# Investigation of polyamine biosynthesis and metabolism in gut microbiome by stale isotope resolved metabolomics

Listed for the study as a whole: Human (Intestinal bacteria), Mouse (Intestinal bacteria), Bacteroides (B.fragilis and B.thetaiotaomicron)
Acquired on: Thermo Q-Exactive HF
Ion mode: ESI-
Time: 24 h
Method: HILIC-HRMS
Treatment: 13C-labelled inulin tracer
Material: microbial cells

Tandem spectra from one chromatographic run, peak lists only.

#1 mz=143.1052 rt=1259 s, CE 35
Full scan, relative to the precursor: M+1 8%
#m/z;Height
143.105;100.0
99.923;3.3
78.998;1.1
99.043;1.0
83.012;0.9
63.066;0.6

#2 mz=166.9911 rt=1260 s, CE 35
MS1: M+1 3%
#m/z;Height
68.994;100.0
166.991;6.2

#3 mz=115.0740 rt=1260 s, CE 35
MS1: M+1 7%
#m/z;Height
115.074;100.0
83.012;22.6
71.012;17.1
59.012;1.8
53.899;0.7

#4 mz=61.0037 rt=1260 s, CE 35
#m/z;Height
60.991;100.0

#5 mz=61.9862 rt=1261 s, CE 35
#m/z;Height
50.944;100.0
57.284;89.7

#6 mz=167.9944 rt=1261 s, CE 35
#m/z;Height
68.993;100.0
53.106;27.7
57.575;25.7
103.578;25.2
52.401;24.5
55.644;24.5
91.728;23.6
51.437;23.6
52.170;22.1
68.802;22.0

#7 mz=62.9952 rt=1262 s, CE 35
#m/z;Height
61.232;100.0
53.101;88.8
55.623;86.8

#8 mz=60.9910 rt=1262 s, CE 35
#m/z;Height
52.432;100.0

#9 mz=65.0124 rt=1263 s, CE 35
#m/z;Height
62.439;100.0
50.386;91.3
51.634;90.0

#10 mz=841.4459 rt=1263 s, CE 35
#m/z;Height
218.925;100.0
836.739;91.5
556.747;88.6
160.147;83.2
142.988;78.6
59.046;64.7

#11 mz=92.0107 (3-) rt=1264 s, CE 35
#m/z;Height
176.469;100.0
156.202;99.0
57.274;83.7
67.515;77.9
85.304;73.7
52.106;71.7
50.340;67.8

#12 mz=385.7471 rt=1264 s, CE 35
#m/z;Height
106.357;100.0
113.502;97.1
176.599;96.3
97.871;92.6
64.827;92.0
54.139;88.5
59.053;78.7
